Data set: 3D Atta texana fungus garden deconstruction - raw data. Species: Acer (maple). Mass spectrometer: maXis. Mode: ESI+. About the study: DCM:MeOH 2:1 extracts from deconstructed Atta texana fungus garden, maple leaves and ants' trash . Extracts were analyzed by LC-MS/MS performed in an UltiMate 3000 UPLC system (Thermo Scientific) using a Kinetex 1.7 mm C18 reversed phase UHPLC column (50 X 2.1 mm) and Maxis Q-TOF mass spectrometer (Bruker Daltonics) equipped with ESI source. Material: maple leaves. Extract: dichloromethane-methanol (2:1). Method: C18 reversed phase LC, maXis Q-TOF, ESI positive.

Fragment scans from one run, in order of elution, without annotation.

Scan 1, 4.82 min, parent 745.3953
#质荷比 相对强度
168.0565 38
299.0620 45
301.0524 39
359.0273 41
485.2343 138
486.2457 36
501.2338 108
502.2388 39
743.3820 94
745.3980 999

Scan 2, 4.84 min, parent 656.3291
#质荷比 相对强度
160.0636 60
178.0722 26
267.1581 25
270.1718 279
271.1707 25
288.1816 999
289.1852 181
456.2236 31
656.3295 268

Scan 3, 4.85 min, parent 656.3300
#质荷比 相对强度
160.0612 139
215.1418 45
227.1273 38
270.1723 336
271.1716 86
288.1815 999
289.1844 212
459.2740 47
477.2815 37
656.3265 231

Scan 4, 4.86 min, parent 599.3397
#质荷比 相对强度
153.0189 76
174.0793 64
192.0877 62
283.1522 333
284.1857 116
302.1968 545
303.2009 131
339.1783 216
567.3119 66
599.3404 999

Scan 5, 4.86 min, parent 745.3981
#质荷比 相对强度
184.0728 69
283.1505 70
299.0598 93
344.9802 55
359.0300 63
485.2343 152
713.3593 84
742.3821 66
743.3895 75
745.3983 999

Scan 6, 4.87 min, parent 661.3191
#质荷比 相对强度
167.1085 23
191.1139 20
195.1399 22
211.1305 22
269.1714 27
283.1606 19
499.2639 21
658.3580 28
659.3372 20
661.3194 999

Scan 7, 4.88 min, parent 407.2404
#质荷比 相对强度
105.0549 86
109.0973 72
121.1021 76
153.0206 85
158.1091 76
177.0933 87
215.1259 70
295.1519 107
325.2471 80
407.2404 999

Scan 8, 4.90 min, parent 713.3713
#质荷比 相对强度
211.1328 20
283.1508 20
453.2144 115
454.2152 43
501.2310 111
502.2332 21
551.3199 22
711.3573 66
711.4385 31
713.3699 999

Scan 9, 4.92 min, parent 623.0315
#质荷比 相对强度
393.9705 223
413.9773 153
415.9713 128
455.9876 190
475.9929 221
477.9900 395
540.0055 999
541.0089 122
558.0165 334
623.0302 967

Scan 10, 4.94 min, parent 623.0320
#质荷比 相对强度
393.9691 216
413.9777 140
415.9730 133
455.9865 206
475.9927 214
477.9895 427
540.0054 999
541.0085 128
558.0157 280
623.0313 878

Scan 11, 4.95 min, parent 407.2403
#质荷比 相对强度
102.0927 73
109.0655 63
119.0869 106
143.0878 72
147.0784 76
171.1147 75
177.1348 97
187.1171 65
405.1983 102
407.2392 999

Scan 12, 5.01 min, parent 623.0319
#质荷比 相对强度
393.9694 253
413.9773 146
415.9724 132
455.9870 218
475.9931 225
477.9887 398
540.0056 999
541.0102 123
558.0156 327
623.0318 870

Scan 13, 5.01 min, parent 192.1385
#质荷比 相对强度
106.0659 49
107.0865 44
109.0668 160
115.0548 53
117.0360 48
119.0505 999
120.0527 273
135.0433 108
137.0960 66
192.1412 124

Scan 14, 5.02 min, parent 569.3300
#质荷比 相对强度
199.1491 108
249.1096 121
251.1282 191
283.1532 232
323.1859 133
326.1644 99
339.1761 187
567.2405 200
567.3115 467
569.3301 999

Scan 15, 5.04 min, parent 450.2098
#质荷比 相对强度
105.0688 220
145.1012 99
175.1500 100
188.1442 947
189.1477 263
270.1442 294
330.1684 633
390.1867 999
391.1866 195
450.2083 909

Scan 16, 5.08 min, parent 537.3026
#质荷比 相对强度
235.1294 125
251.1238 112
269.1379 398
291.1553 219
325.1607 293
326.1614 93
493.2773 142
519.2902 149
535.2897 197
537.3013 999

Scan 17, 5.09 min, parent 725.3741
#质荷比 相对强度
153.0174 102
173.1197 52
283.1498 64
293.1726 53
333.2025 206
465.2055 143
501.2286 119
693.3424 151
723.3536 64
725.3724 999

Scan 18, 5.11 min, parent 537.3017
#质荷比 相对强度
123.0477 112
173.0962 157
219.1362 206
235.1283 159
236.1311 111
269.1378 269
325.1612 225
519.2987 260
535.2908 318
537.3007 999

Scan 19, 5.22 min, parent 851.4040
#质荷比 相对强度
227.1799 118
231.1882 83
267.1570 88
295.1561 113
301.1488 84
333.2094 133
367.1791 82
461.2868 108
627.2650 218
851.4003 999

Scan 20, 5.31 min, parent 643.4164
#质荷比 相对强度
331.1875 476
332.1930 89
333.2035 999
334.2063 196
335.2173 77

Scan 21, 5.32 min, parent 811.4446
#质荷比 相对强度
173.1352 53
239.0991 42
501.2302 72
501.2816 42
551.2820 77
552.2828 65
631.2746 42
647.3372 71
809.3943 999
811.4449 958

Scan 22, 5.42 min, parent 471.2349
#质荷比 相对强度
121.1030 57
147.1172 70
153.0199 95
154.0288 56
187.0348 213
207.1387 76
269.1202 55
307.1901 646
308.1915 153
471.2354 999

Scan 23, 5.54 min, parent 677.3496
#质荷比 相对强度
159.1191 23
181.1212 34
247.1260 20
261.2188 28
269.1774 25
453.2103 242
454.2164 46
465.2099 182
466.2080 39
677.3505 999

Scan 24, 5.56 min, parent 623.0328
#质荷比 相对强度
331.9554 129
393.9729 240
413.9776 182
455.9873 253
475.9941 271
477.9898 436
540.0059 999
541.0102 128
558.0157 385
623.0316 896

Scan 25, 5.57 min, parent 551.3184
#质荷比 相对强度
235.1313 152
283.1531 516
284.1515 79
291.1585 126
337.1040 303
338.1136 81
339.1796 283
340.1808 113
549.3083 64
551.3188 999

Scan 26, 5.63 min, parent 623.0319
#质荷比 相对强度
331.9551 121
393.9710 235
413.9776 157
415.9728 135
455.9879 157
475.9918 228
477.9904 357
540.0064 999
558.0159 360
623.0312 974

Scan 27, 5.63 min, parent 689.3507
#质荷比 相对强度
132.1014 61
147.1174 67
183.1144 71
243.0801 72
247.1283 112
267.1916 69
465.2039 394
466.2108 65
687.4218 264
689.3513 999

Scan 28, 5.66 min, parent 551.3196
#质荷比 相对强度
235.1277 175
249.1091 164
251.1245 153
283.1519 267
331.1873 125
339.1784 201
519.2889 114
520.3020 110
549.2977 181
551.3164 999

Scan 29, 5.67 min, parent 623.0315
#质荷比 相对强度
393.9710 216
413.9781 136
415.9721 141
455.9861 200
475.9941 226
477.9896 376
540.0062 999
541.0077 106
558.0170 331
623.0316 962

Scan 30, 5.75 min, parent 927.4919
#质荷比 相对强度
333.1752 79
334.1767 72
335.1801 56
339.1902 928
340.1948 138
351.1833 55
353.1890 51
649.2675 78
925.4830 61
927.4898 999

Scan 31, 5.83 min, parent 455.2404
#质荷比 相对强度
125.0588 141
133.0996 131
135.1104 119
187.0403 378
193.1196 110
197.1363 139
291.1938 666
292.1953 140
453.3523 118
455.2380 999

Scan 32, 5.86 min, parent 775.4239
#质荷比 相对强度
207.1383 11
281.1765 13
331.1902 11
333.2004 38
465.2076 138
466.2132 38
551.2839 90
552.2831 22
613.3636 11
775.4219 999

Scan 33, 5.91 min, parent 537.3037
#质荷比 相对强度
118.0887 71
133.0941 101
155.0957 69
183.1220 70
209.1276 86
228.0533 64
263.1631 61
313.2234 63
535.2980 73
537.3045 999

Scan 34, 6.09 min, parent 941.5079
#质荷比 相对强度
267.1597 20
319.2297 21
335.2575 36
507.2872 13
663.2830 35
681.3468 113
682.3382 40
691.4056 16
939.5026 21
941.5078 999

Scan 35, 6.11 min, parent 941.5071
#质荷比 相对强度
184.0720 26
267.1571 44
335.2484 17
447.2379 18
663.2827 38
664.2922 19
691.4044 24
780.4533 23
939.5193 36
941.5072 999

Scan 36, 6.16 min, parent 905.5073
#质荷比 相对强度
225.0413 45
267.1600 39
313.2741 83
335.2540 37
355.0688 59
411.1606 41
649.2698 44
659.3586 35
903.4851 45
905.5080 999

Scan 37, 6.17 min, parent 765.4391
#质荷比 相对强度
184.0728 23
487.2134 102
488.2203 28
519.2901 110
520.2920 39
607.2510 30
747.4316 52
748.4403 24
763.4142 23
765.4384 999

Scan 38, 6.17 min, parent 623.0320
#质荷比 相对强度
393.9708 218
413.9787 123
415.9730 149
455.9868 178
475.9940 209
477.9896 394
540.0054 961
541.0090 122
558.0166 304
623.0309 999

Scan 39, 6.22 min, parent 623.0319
#质荷比 相对强度
331.9527 127
393.9695 228
413.9774 146
455.9866 193
475.9955 206
477.9888 351
540.0063 999
541.0070 113
558.0157 337
623.0320 957

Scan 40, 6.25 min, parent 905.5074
#质荷比 相对强度
267.1591 35
283.1541 36
313.2734 65
335.2589 58
427.1978 35
519.2928 33
629.2366 32
649.2598 58
903.4922 83
905.5046 999

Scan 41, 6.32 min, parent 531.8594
#质荷比 相对强度
133.0860 841
134.0868 210
163.1116 208
177.1121 999
221.1360 373
283.1799 320
363.1681 735
375.2014 181
419.2230 185
525.2825 189

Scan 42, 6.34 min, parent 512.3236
#质荷比 相对强度
133.0864 182
177.1123 102
221.1372 49
235.1323 34
280.1514 26
283.1773 55
312.2911 50
375.1999 35
377.3198 42
512.3234 999

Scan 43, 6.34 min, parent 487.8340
#质荷比 相对强度
133.0861 801
177.1126 999
221.1385 270
222.1422 127
283.1746 148
319.1332 283
331.1717 146
347.1663 106
481.2574 192
486.3309 106

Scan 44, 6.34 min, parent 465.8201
#质荷比 相对强度
133.0872 999
134.0910 98
153.0160 156
175.0950 105
177.1133 570
195.1221 152
221.1387 377
239.1463 140
283.1747 143
375.2002 120

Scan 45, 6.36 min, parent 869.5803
#质荷比 相对强度
133.0856 13
177.1164 6
184.0714 5
335.2579 13
489.3556 7
869.5789 999

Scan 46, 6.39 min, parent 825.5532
#质荷比 相对强度
133.0863 14
177.1113 7
184.0726 15
227.1280 9
245.1367 9
313.2721 15
483.3673 8
825.5542 999

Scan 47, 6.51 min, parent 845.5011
#质荷比 相对强度
184.0755 29
235.1318 40
301.1451 34
313.2780 106
405.2378 71
535.2915 81
551.2841 76
601.4078 30
843.4906 66
845.5037 999

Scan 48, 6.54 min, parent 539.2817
#质荷比 相对强度
165.0895 632
183.1008 393
193.1210 77
201.1122 82
225.1126 999
226.1125 154
243.1261 89
285.1337 99
367.1359 80
539.2860 130

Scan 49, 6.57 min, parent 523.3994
#质荷比 相对强度
104.1065 158
125.0023 58
137.1344 48
149.0979 83
175.1129 103
184.0733 999
193.1210 340
267.1584 278
313.2732 446
314.2754 75

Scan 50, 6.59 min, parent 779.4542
#质荷比 相对强度
184.0719 13
267.1599 17
283.1495 44
335.2564 14
336.2589 10
501.2306 72
502.2376 22
519.2923 153
520.2982 46
779.4553 999

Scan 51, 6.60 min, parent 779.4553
#质荷比 相对强度
184.0716 10
283.1516 42
313.2727 9
335.2544 15
501.2289 100
502.2322 28
519.2911 143
520.2950 45
617.4013 8
779.4536 999

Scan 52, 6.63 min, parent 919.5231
#质荷比 相对强度
267.1593 24
268.1642 15
313.2715 36
314.2754 17
505.3885 19
506.3919 17
659.3618 31
663.2799 49
664.2811 25
919.5240 999

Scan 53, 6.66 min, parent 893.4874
#质荷比 相对强度
269.1779 18
270.1780 14
335.2595 13
530.3934 13
615.2614 76
616.2629 27
681.3388 63
682.3499 23
731.4344 28
893.4850 999

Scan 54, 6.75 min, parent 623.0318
#质荷比 相对强度
331.9526 117
393.9693 222
413.9769 139
415.9737 139
455.9886 200
475.9945 201
477.9891 394
540.0052 999
558.0156 313
623.0314 897

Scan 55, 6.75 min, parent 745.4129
#质荷比 相对强度
184.0745 39
195.0026 71
249.1099 58
467.1867 129
468.1921 32
505.3900 49
519.2945 182
520.3019 40
743.4534 169
745.4124 999

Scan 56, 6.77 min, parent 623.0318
#质荷比 相对强度
331.9537 105
393.9702 219
413.9768 119
415.9728 155
455.9879 151
475.9939 206
477.9889 365
540.0065 963
558.0162 321
623.0308 999

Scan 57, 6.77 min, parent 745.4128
#质荷比 相对强度
184.0726 74
195.0031 86
267.1591 54
313.2712 56
467.1883 162
469.2028 120
519.2939 136
520.2936 58
743.4568 147
745.4131 999

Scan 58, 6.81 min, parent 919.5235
#质荷比 相对强度
219.1387 50
259.1581 53
293.1732 73
335.2619 93
457.2716 71
462.2829 97
477.2864 100
481.3633 54
663.2769 63
919.5221 999

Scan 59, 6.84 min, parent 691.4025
#质荷比 相对强度
163.1121 32
184.0725 50
227.1288 47
335.2563 30
413.1769 204
437.1469 31
519.2925 202
520.2985 49
591.4379 36
691.4036 999

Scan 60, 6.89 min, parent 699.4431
#质荷比 相对强度
189.0896 488
203.1037 240
231.1336 855
246.1577 481
297.1803 411
327.2885 227
333.2053 294
376.3172 564
389.2291 354
699.4449 999

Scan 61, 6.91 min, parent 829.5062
#质荷比 相对强度
184.0729 268
195.0975 57
267.1662 63
299.0544 52
309.2766 157
313.2746 59
367.2807 57
535.2902 146
536.2860 73
829.5070 999

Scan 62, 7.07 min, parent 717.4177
#质荷比 相对强度
153.0193 810
184.0735 299
286.1832 148
309.2888 332
313.2648 150
374.3003 152
439.1998 154
519.2927 147
715.4437 175
717.4197 999

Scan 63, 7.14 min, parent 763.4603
#质荷比 相对强度
184.0738 60
267.1545 34
309.2770 50
485.2380 128
486.2408 27
504.3776 20
519.2932 166
520.2958 34
761.4996 112
763.4607 999

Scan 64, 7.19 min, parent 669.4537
#质荷比 相对强度
149.1315 219
195.1378 224
235.1340 341
269.1756 343
285.1833 319
313.1727 343
313.2717 999
507.3999 536
622.0278 646
669.4487 691

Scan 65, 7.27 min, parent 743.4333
#质荷比 相对强度
161.1334 10
247.1295 27
281.1739 13
335.2576 15
465.2104 151
466.2169 36
497.3104 10
519.2937 177
520.2964 45
743.4342 999

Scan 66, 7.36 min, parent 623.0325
#质荷比 相对强度
393.9698 209
413.9742 132
455.9866 215
475.9920 218
477.9881 406
540.0057 999
541.0087 126
558.0172 346
621.2682 139
623.0311 973

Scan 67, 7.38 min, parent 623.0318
#质荷比 相对强度
331.9543 126
393.9693 216
413.9766 166
415.9726 133
455.9890 208
475.9948 273
477.9887 429
540.0059 999
558.0168 324
623.0309 878

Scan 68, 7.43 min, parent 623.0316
#质荷比 相对强度
331.9556 121
393.9689 258
413.9765 140
415.9728 128
455.9876 216
475.9941 238
477.9904 377
540.0058 999
558.0162 333
623.0342 919

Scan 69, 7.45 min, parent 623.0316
#质荷比 相对强度
309.2783 179
393.9713 179
413.9771 136
415.9743 126
455.9877 182
475.9945 183
477.9915 318
540.0073 944
558.0178 305
623.0335 999

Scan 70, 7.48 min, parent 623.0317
#质荷比 相对强度
331.9555 120
393.9689 234
413.9773 144
415.9690 132
455.9875 178
475.9922 238
477.9880 422
540.0060 929
558.0156 310
623.0309 999

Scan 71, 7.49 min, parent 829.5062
#质荷比 相对强度
184.0729 134
313.2743 76
333.2022 30
413.2166 34
507.4051 82
519.2924 118
520.2925 35
551.2831 96
552.2850 35
829.5056 999

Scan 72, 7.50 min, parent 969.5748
#质荷比 相对强度
313.2739 25
335.2542 25
508.4070 23
609.4501 22
659.3618 46
713.3392 42
714.3398 18
966.5506 20
967.5645 21
969.5737 999

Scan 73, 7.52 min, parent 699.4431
#质荷比 相对强度
169.0469 23
195.0029 53
259.1638 60
261.1818 50
463.2643 109
464.2711 34
507.4053 26
529.3841 63
629.4059 47
699.4426 999

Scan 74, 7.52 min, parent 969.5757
#质荷比 相对强度
269.1813 37
275.1993 39
314.2727 43
335.2612 43
659.3606 86
713.3336 42
965.5498 72
966.5460 94
967.5592 198
969.5750 999

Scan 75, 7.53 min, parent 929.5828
#质荷比 相对强度
229.1443 341
269.1773 242
313.2738 999
314.2725 139
339.1806 153
413.2161 368
467.3683 121
507.4036 890
508.4058 238
587.4661 122

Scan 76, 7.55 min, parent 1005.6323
#质荷比 相对强度
155.0705 12
309.2789 158
310.2835 97
311.2812 28
353.3025 14
593.2746 96
594.2774 46
595.2806 12
637.3140 12
1005.6315 999

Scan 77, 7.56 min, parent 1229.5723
#质荷比 相对强度
593.2738 999
594.2778 468
595.2786 106
639.2820 24

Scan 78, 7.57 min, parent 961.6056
#质荷比 相对强度
149.0954 14
151.1135 15
309.2802 79
310.2822 41
311.2895 14
313.2761 15
539.2471 19
593.2704 40
959.5657 26
961.6083 999

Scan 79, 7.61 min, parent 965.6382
#质荷比 相对强度
309.2768 150
310.2794 93
311.2824 31
313.2769 57
504.3222 60
581.4115 31
961.6034 126
962.6143 96
963.6187 75
965.6340 999

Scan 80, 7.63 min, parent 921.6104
#质荷比 相对强度
133.0853 7
181.1202 8
309.2779 105
310.2831 71
335.2532 9
367.2277 8
917.5889 63
918.5867 67
919.5947 42
921.6096 999

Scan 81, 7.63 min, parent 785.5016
#质荷比 相对强度
184.0732 999
185.0762 34
291.1969 40
309.2789 24
313.2738 69
314.2769 29
785.5011 570

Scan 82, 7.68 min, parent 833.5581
#质荷比 相对强度
184.0711 119
519.2909 160
520.2929 84
551.2804 79
552.2868 72
653.4701 174
829.5071 570
830.5096 683
831.5170 743
833.5568 999

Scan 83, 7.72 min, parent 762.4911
#质荷比 相对强度
137.0596 215
249.1840 186
277.1800 999
278.1827 222
295.1895 307
320.2224 98
589.4472 652
590.4461 257
621.4713 350
622.4730 123

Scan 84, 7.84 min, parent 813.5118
#质荷比 相对强度
184.0747 149
185.0752 16
335.2609 20
336.2601 17
519.2923 149
520.2983 42
535.2883 120
536.2880 34
811.4940 37
813.5107 999

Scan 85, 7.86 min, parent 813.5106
#质荷比 相对强度
184.0738 110
317.2075 19
333.2455 15
335.2569 17
519.2919 155
520.2991 44
535.2861 138
536.2918 35
811.4993 37
813.5107 999

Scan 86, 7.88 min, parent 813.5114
#质荷比 相对强度
184.0739 658
335.2538 29
503.3702 63
504.3735 28
519.2913 153
520.2972 49
535.2863 178
536.2970 59
811.5046 159
813.5106 999

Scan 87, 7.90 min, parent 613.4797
#质荷比 相对强度
107.0876 470
119.0854 547
133.1011 653
145.1013 565
147.1167 599
173.1333 452
259.2077 507
335.2585 609
519.4032 664
613.4823 999

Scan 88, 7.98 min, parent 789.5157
#质荷比 相对强度
149.0974 70
184.0733 999
185.0773 56
275.2010 188
276.2031 49
335.2582 235
336.2613 34
349.2380 115
609.4495 117
610.4535 51

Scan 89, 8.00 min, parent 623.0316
#质荷比 相对强度
331.9538 147
393.9719 182
413.9774 109
415.9723 159
455.9867 190
475.9924 223
477.9888 398
540.0063 999
558.0165 395
623.0322 880

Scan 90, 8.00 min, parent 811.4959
#质荷比 相对强度
184.0728 188
315.1929 49
519.2900 129
520.3026 29
533.2722 137
534.2782 38
807.5294 36
808.5236 39
809.4733 51
811.4965 999

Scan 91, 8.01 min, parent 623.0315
#质荷比 相对强度
331.9544 124
393.9702 185
413.9768 114
455.9868 172
475.9936 206
477.9914 356
540.0068 956
541.0093 122
558.0140 274
623.0317 999

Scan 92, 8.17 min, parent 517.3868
#质荷比 相对强度
121.1062 58
186.1315 59
233.0689 58
273.2559 62
300.0681 60
421.3470 59
485.3553 122
515.3217 59
515.3640 81
517.3854 999

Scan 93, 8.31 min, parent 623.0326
#质荷比 相对强度
393.9697 228
413.9774 129
415.9709 147
455.9865 177
475.9930 213
477.9889 369
540.0055 996
541.0086 114
558.0169 337
623.0316 999

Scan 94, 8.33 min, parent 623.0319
#质荷比 相对强度
475.9948 28
477.9903 50
540.0063 129
558.0162 46
561.2853 269
562.2891 120
563.2895 30
593.2764 35
621.3065 999
623.0313 126

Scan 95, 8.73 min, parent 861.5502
#质荷比 相对强度
163.1124 119
415.1740 999
416.1801 258
471.2366 819
472.2396 226
527.2999 734
528.2995 144
563.2252 121
619.2862 149
675.3541 156

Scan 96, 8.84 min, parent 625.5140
#质荷比 相对强度
264.1226 57
393.9699 37
455.9883 29
475.9922 29
477.9906 50
540.0062 150
541.0085 53
558.0156 51
622.0292 999
623.0327 342

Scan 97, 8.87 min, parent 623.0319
#质荷比 相对强度
331.9548 131
393.9711 213
413.9763 137
415.9725 142
455.9873 191
475.9937 219
477.9897 366
540.0059 999
558.0173 311
623.0313 858

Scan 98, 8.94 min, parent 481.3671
#质荷比 相对强度
187.0747 407
213.0906 263
225.0917 431
225.1266 225
227.1055 241
238.0998 273
239.1069 999
240.1078 208
253.1234 841
449.3376 453

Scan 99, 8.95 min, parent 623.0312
#质荷比 相对强度
393.9693 267
413.9761 153
415.9731 152
455.9870 237
475.9939 212
477.9890 372
540.0064 986
541.0084 132
558.0157 305
623.0312 999

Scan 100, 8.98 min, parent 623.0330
#质荷比 相对强度
331.9520 131
393.9706 252
413.9768 141
415.9732 109
455.9877 151
475.9925 252
477.9904 356
540.0068 999
558.0175 333
623.0314 909

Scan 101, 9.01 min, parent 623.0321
#质荷比 相对强度
331.9546 118
393.9698 202
413.9770 160
415.9728 166
455.9871 203
475.9958 212
477.9897 440
540.0062 946
558.0160 380
623.0321 999

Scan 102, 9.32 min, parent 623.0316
#质荷比 相对强度
349.1983 117
393.9698 200
413.9776 139
415.9737 167
455.9878 200
475.9924 196
477.9887 384
540.0066 999
558.0162 280
623.0323 923

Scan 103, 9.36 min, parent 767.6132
#质荷比 相对强度
234.1496 52
244.1318 107
262.1422 80
290.1396 129
306.1358 80
308.1494 999
309.1520 174
313.2722 60
326.1599 62
382.2204 49

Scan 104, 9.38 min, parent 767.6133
#质荷比 相对强度
244.1347 89
262.1436 175
272.1257 43
280.1527 121
290.1377 170
306.1308 127
308.1493 999
309.1515 97
327.1599 46
335.2586 40

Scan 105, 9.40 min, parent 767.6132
#质荷比 相对强度
244.1324 81
251.0901 159
262.1437 195
280.1547 105
288.1235 115
290.1380 72
306.1341 88
308.1494 999
309.1528 138
326.1612 93

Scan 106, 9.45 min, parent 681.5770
#质荷比 相对强度
190.1246 121
192.1393 231
220.1000 131
262.1077 638
263.1085 164
264.1239 999
265.1250 179
280.1203 449
281.1197 116
282.1368 299

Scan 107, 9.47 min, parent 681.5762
#质荷比 相对强度
163.1142 119
190.1246 179
192.1395 208
236.1281 105
262.1088 250
264.1232 999
265.1261 114
280.1163 178
281.1190 52
282.1334 421

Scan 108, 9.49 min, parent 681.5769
#质荷比 相对强度
163.1124 54
168.1074 55
190.1240 92
192.1392 247
218.1138 61
236.1331 66
237.1396 46
264.1230 999
265.1266 105
282.1351 327

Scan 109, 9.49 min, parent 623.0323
#质荷比 相对强度
393.9702 205
413.9785 128
415.9713 141
455.9864 172
475.9944 204
477.9894 359
540.0060 954
541.0084 118
558.0163 300
623.0316 999

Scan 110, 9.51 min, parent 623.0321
#质荷比 相对强度
393.9700 241
413.9762 152
415.9728 146
455.9871 201
475.9949 229
477.9897 420
540.0060 999
541.0092 122
558.0153 326
623.0321 972

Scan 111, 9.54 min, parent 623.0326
#质荷比 相对强度
393.9720 257
413.9797 127
415.9713 125
455.9891 197
475.9940 223
477.9901 387
540.0068 990
541.0077 151
558.0169 329
623.0319 999

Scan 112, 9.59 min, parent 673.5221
#质荷比 相对强度
177.0887 999
178.0919 84
193.1196 335
194.1222 35
265.1783 245
266.1810 35
337.2350 343
338.2383 67
425.3232 46
497.3797 77

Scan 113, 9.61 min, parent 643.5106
#质荷比 相对强度
177.0885 999
178.0913 78
193.1191 473
194.1230 46
209.1507 28
265.1769 39
337.2336 305
338.2396 63
497.3798 132
498.3836 34

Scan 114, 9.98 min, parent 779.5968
#质荷比 相对强度
135.1161 383
147.1154 432
149.1322 335
151.0759 999
159.1145 333
184.0720 540
189.0911 460
191.1069 528
201.1631 378
203.1055 451

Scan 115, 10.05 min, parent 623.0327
#质荷比 相对强度
393.9716 266
413.9785 186
415.9754 120
455.9893 243
475.9910 284
477.9880 519
540.0063 999
541.0067 144
558.0150 339
623.0308 870

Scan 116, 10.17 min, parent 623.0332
#质荷比 相对强度
331.9541 211
393.9692 224
413.9754 224
415.9716 204
455.9848 302
475.9904 232
477.9878 480
540.0052 999
558.0159 356
623.0300 811

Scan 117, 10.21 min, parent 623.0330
#质荷比 相对强度
351.9629 138
393.9706 208
415.9732 198
455.9929 280
475.9995 204
477.9900 376
540.0068 880
541.0071 144
558.0146 207
623.0335 999

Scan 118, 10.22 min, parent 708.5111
#质荷比 相对强度
439.2039 145
495.2651 998
496.2681 315
497.2719 74
551.3290 999
552.3298 414
607.3896 715
608.3904 298
663.4538 403
664.4553 180
